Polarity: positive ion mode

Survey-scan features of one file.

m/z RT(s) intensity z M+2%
291.250 956 9.1e0 - -
103.087 956 8.1e0 - -
928.251 956 8.1e0 - -
186.991 956 5.1e0 - -
343.809 956 4.1e0 - -
147.933 957 2.6e1 - -
106.905 957 1.3e1 - -
335.280 957 1.2e1 - -
101.965 957 8.1e0 - -
613.181 957 5.1e0 - -
482.827 958 1.6e1 - -
187.126 958 5.1e0 - -
228.196 959 2.8e1 - -
932.625 959 1.9e1 - -
112.016 959 1.6e1 - -
108.908 959 1.2e1 - -
758.564 959 1.1e1 - -
538.176 959 1.0e1 - -
112.089 959 9.0e0 - -
906.585 959 7.1e0 - -
102.009 959 3.1e0 - -
170.094 960 1.8e1 - -
172.984 960 1.3e1 - -
527.448 960 1.1e1 - -
650.448 960 9.1e0 - -
124.092 960 7.1e0 - -
186.984 960 6.5e0 - -
691.492 961 5.1e0 - -
440.352 962 1.8e1 - -
394.351 962 1.0e1 - -
571.455 962 7.4e0 - -
114.091 962 5.1e0 - -
101.505 963 9.1e0 - -
226.163 963 8.1e0 - -
120.056 963 4.1e0 - -
439.399 963 3.0e0 - -
687.198 964 5.1e0 - -
570.459 966 2.3e1 - -
610.179 966 1.7e1 - -
144.980 966 1.2e1 - -
100.011 966 1.2e1 - -
408.932 966 9.1e0 - -
439.399 966 3.0e0 - -
160.950 966 2.0e0 - -
102.129 967 1.4e1 - -
101.012 967 6.1e0 - -
384.345 968 2.6e1 - -
357.264 968 7.1e0 - -
101.681 968 2.0e0 - -
271.272 969 2.5e1 - -
142.099 969 1.2e1 - -
106.909 969 1.0e1 - -
702.542 969 9.3e0 - -
319.298 969 7.1e0 - -
138.973 969 7.1e0 - -
207.155 969 5.1e0 - -
349.303 969 4.1e0 - -
206.076 969 4.1e0 - -
396.336 970 1.1e1 - -
614.183 970 4.1e0 - -
120.051 970 3.0e0 - -
440.364 971 1.1e1 - -
526.430 972 2.5e1 - -
284.297 972 1.4e1 - -
245.884 972 1.3e1 - -
335.280 972 9.1e0 - -
236.166 972 9.1e0 - -
538.159 973 1.0e1 - -
205.084 973 6.1e0 - -
133.973 973 4.1e0 - -
536.156 974 1.9e1 - -
537.172 974 1.2e1 - -
112.087 974 1.1e1 - -
102.070 975 1.3e1 - -
146.985 975 8.9e0 - -
595.164 975 4.1e0 - -
149.930 976 2.4e1 - -
170.097 976 1.9e1 - -
384.354 978 1.7e1 - -
149.024 978 1.4e1 - -
101.507 978 5.4e0 - -
334.300 978 3.0e0 - -
153.129 980 6.1e0 - -
540.420 980 3.0e0 - -
115.966 981 1.6e1 - -
658.499 981 6.1e0 - -
246.888 981 4.1e0 - -
536.168 982 1.8e1 - -
193.163 982 3.0e0 - -
143.961 983 2.3e1 - -
102.093 983 2.1e1 - -
171.145 983 1.5e1 - -
228.194 983 1.2e1 - -
366.319 983 6.1e0 - -
120.058 983 5.1e0 - -
140.994 983 5.1e0 - -
124.088 984 8.1e0 - -
182.191 984 2.0e0 - -
149.932 985 2.6e1 - -
145.955 985 1.1e1 - -
117.961 985 5.1e0 - -
410.351 985 5.1e0 - -
102.128 986 1.3e1 - -
112.017 986 6.1e0 - -
136.020 987 1.0e1 - -
483.407 987 3.6e0 - -
153.124 987 2.0e0 - -
102.088 988 2.6e1 - -
483.400 988 6.1e0 - -
142.097 989 1.8e1 - -
105.955 989 8.1e0 - -
108.907 990 1.2e1 - -
184.990 990 9.1e0 - -
138.983 990 8.1e0 - -
172.987 991 5.1e0 - -
570.450 991 3.3e0 - -
114.085 992 3.0e0 - -
328.286 994 3.0e0 - -
144.984 996 2.4e1 - -
171.149 997 1.3e1 - -
271.281 997 5.1e0 - -
147.936 998 1.9e1 - -
100.511 998 1.1e1 - -
151.091 999 4.1e0 - -
536.169 1000 7.1e0 - -
100.011 1000 4.1e0 - -
106.902 1001 7.0e0 - -
101.505 1003 2.0e0 - -
142.100 1004 1.2e1 - -
217.113 1005 4.1e0 - -
199.179 1007 5.1e0 - -
614.483 1010 5.1e0 - -
147.933 1015 1.5e1 - -
124.086 1016 3.0e0 - -
171.146 1017 6.0e0 - -
102.092 1021 2.6e1 - -
149.932 1021 1.6e1 - -
112.087 1024 4.1e0 - -
144.981 1025 1.9e1 - -
106.907 1025 9.1e0 - -
105.955 1025 8.1e0 - -
112.105 1027 3.0e0 - -
146.982 1029 1.2e1 - -
236.970 1029 7.1e0 - -
100.510 1029 5.1e0 - -
147.934 1031 2.6e1 - -
234.962 1031 9.1e0 - -
151.098 1031 2.0e0 - -
526.432 1032 5.1e0 - -
111.092 1033 5.1e0 - -
122.097 1034 2.0e0 - -
136.021 1037 4.6e0 - -
140.992 1039 2.0e0 - -
146.979 1041 9.1e0 - -
234.967 1043 1.3e1 - -
147.934 1045 1.6e1 - -
124.092 1045 4.1e0 - -
199.190 1047 4.1e0 - -
236.967 1048 1.2e1 - -
106.904 1048 5.1e0 - -
149.019 1048 4.1e0 - -
142.098 1049 8.1e0 - -
171.145 1049 7.1e0 - -
335.290 1049 4.1e0 - -
217.107 1049 2.0e0 - -
149.931 1052 1.4e1 - -
182.193 1054 3.6e0 - -
100.114 1054 3.0e0 - -
112.086 1055 2.1e1 - -
105.955 1055 6.1e0 - -
141.066 1056 1.2e1 - -
611.186 1057 3.0e0 - -
114.093 1059 5.1e0 - -
149.934 1060 1.2e1 - -
487.355 1060 8.1e0 - -
120.057 1060 7.1e0 - -
107.971 1060 3.6e0 - -
536.151 1061 8.1e0 - -
689.159 1061 3.0e0 - -
357.262 1062 2.2e1 - -
217.102 1062 1.2e1 - -
445.311 1062 1.1e1 - -
467.102 1062 7.1e0 - -
566.883 1063 1.9e1 - -
682.798 1064 1.3e1 - -
663.469 1064 5.1e0 - -
118.972 1064 4.1e0 - -
236.960 1065 1.2e1 - -
313.238 1065 1.2e1 - -
229.144 1065 7.1e0 - -
366.317 1066 1.1e1 - -
285.910 1069 1.6e1 - -
158.003 1071 2.7e1 - -
244.893 1071 2.4e1 - -
208.943 1071 1.2e1 - -
425.775 1075 1.8e1 - -
364.787 1075 1.7e1 - -
127.456 1075 1.6e1 - -
171.975 1076 2.9e1 - -
176.976 1076 2.3e1 - -
